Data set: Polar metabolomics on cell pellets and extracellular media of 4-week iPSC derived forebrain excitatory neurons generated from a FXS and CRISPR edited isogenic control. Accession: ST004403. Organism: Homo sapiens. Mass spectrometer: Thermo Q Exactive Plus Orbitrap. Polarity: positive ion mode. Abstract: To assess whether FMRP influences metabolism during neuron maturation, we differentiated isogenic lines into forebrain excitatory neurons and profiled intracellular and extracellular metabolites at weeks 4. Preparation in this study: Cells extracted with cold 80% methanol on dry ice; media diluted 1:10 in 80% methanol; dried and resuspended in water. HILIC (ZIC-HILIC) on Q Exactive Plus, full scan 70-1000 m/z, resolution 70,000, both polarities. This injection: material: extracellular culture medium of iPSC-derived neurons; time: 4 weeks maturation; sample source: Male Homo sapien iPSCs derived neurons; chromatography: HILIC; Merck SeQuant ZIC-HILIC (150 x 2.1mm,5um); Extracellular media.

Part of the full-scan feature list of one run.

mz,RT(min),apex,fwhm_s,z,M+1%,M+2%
85.040,13.44,4.0e4,9,-,-,-
135.067,13.44,4.0e4,17,-,-,-
112.087,13.47,6.1e5,71,-,-,-
189.135,13.47,1.2e5,19,-,-,-
114.105,13.47,4.6e4,10,-,-,-
120.102,13.47,3.8e4,30,-,-,-
162.113,13.47,3.6e4,17,-,-,-
200.237,13.47,3.6e4,32,-,-,-
128.090,13.47,3.5e4,16,-,-,-
196.126,13.47,3.3e4,32,-,-,-
280.169,13.49,5.1e4,17,-,-,-
182.024,13.49,4.5e4,33,-,-,-
174.149,13.49,4.5e4,35,-,-,-
183.102,13.49,4.1e4,9,-,-,-
115.070,13.49,3.3e4,19,-,-,-
185.184,13.49,3.2e4,19,-,-,-
192.175,13.49,3.2e4,19,-,-,-
429.279,13.52,4.5e4,29,-,-,-
340.268,13.52,3.8e4,35,-,-,-
311.269,13.52,3.0e4,17,-,-,-
83.050,13.54,4.3e4,25,-,-,-
254.175,13.54,4.1e4,26,-,-,-
159.100,13.54,4.0e4,25,-,-,-
232.170,13.54,3.8e4,15,-,-,-
74.095,13.59,6.6e4,29,-,-,-
164.921,13.59,5.4e4,42,-,-,-
268.893,13.59,4.6e4,39,-,-,-
251.160,13.59,4.1e4,32,-,-,-
115.076,13.59,4.0e4,10,-,-,-
84.064,13.59,3.8e4,52,-,-,-
175.090,13.59,3.4e4,19,-,-,-
244.902,13.61,4.8e4,110,-,-,-
133.086,13.61,3.3e4,20,-,-,-
161.999,13.64,4.4e4,38,-,-,-
209.154,13.66,5.1e4,15,-,-,-
182.118,13.66,4.1e4,17,-,-,-
170.081,13.66,3.9e4,20,-,-,-
286.958,13.66,3.8e4,22,-,-,-
187.144,13.66,3.3e4,33,-,-,-
160.965,13.66,3.2e4,13,-,-,-
187.945,13.68,5.1e4,29,-,-,-
389.345,13.68,4.3e4,14,-,-,-
107.086,13.68,3.7e4,9,-,-,-
242.999,13.71,4.9e4,68,-,-,-
188.942,13.71,4.7e4,29,-,-,-
146.926,13.71,3.7e4,28,-,-,-
125.038,13.73,2.3e5,326,-,-,-
266.080,13.73,5.2e4,61,-,-,-
172.146,13.73,3.7e4,30,-,-,-
373.322,13.73,3.2e4,9,-,-,-
158.922,13.73,3.2e4,13,-,-,-
290.884,13.73,3.1e4,12,-,-,-
201.973,13.76,1.0e5,116,-,-,-
223.955,13.76,1.0e5,126,-,-,-
217.950,13.76,7.3e4,90,-,-,-
136.112,13.76,4.6e4,28,-,-,-
171.077,13.76,3.1e4,14,-,-,-
135.081,13.78,4.6e4,32,-,-,-
198.001,13.78,4.2e4,20,-,-,-
178.098,13.78,4.2e4,22,-,-,-
438.841,13.78,3.9e4,23,-,-,-
122.007,13.81,2.3e5,180,1,13,15
108.056,13.81,6.2e4,102,-,-,-
241.180,13.81,5.5e4,14,-,-,-
144.077,13.81,5.1e4,75,-,-,-
170.092,13.81,4.8e4,41,-,-,-
212.033,13.81,4.6e4,41,-,-,-
262.907,13.81,4.4e4,45,-,-,-
218.896,13.81,4.1e4,16,-,-,-
121.084,13.81,4.0e4,22,-,-,-
188.092,13.81,3.8e4,10,-,-,-
256.984,13.81,3.6e4,20,-,-,-
221.023,13.81,3.4e4,14,-,-,-
179.990,13.81,2.7e4,14,-,-,-
180.045,13.83,1.2e5,309,-,-,-
195.974,13.83,6.1e4,151,-,-,-
96.958,13.83,5.2e4,48,-,-,-
181.122,13.83,4.9e4,75,-,-,-
140.959,13.83,4.3e4,19,-,-,-
193.122,13.83,3.3e4,16,-,-,-
220.206,13.83,3.2e4,20,-,-,-
115.076,13.83,3.2e4,10,-,-,-
222.921,13.85,8.9e4,94,-,-,-
280.984,13.85,7.6e4,178,-,-,-
218.984,13.85,7.6e4,78,-,-,-
204.923,13.85,4.7e4,33,-,-,-
157.989,13.85,4.4e4,45,-,-,-
163.033,13.88,7.3e4,199,-,-,-
186.961,13.88,7.2e4,157,-,-,-
219.989,13.88,4.7e4,51,-,-,-
150.066,13.88,4.3e4,10,-,-,-
264.889,13.88,4.0e4,10,-,-,-
111.075,13.88,3.8e4,32,-,-,-
213.149,13.88,3.4e4,13,-,-,-
128.082,13.90,2.1e5,49,-,-,-
99.067,13.90,6.1e4,65,-,-,-
168.113,13.90,6.0e4,90,-,-,-
200.165,13.90,5.8e4,47,-,-,-
123.081,13.90,5.1e4,52,-,-,-
126.103,13.90,5.1e4,49,-,-,-
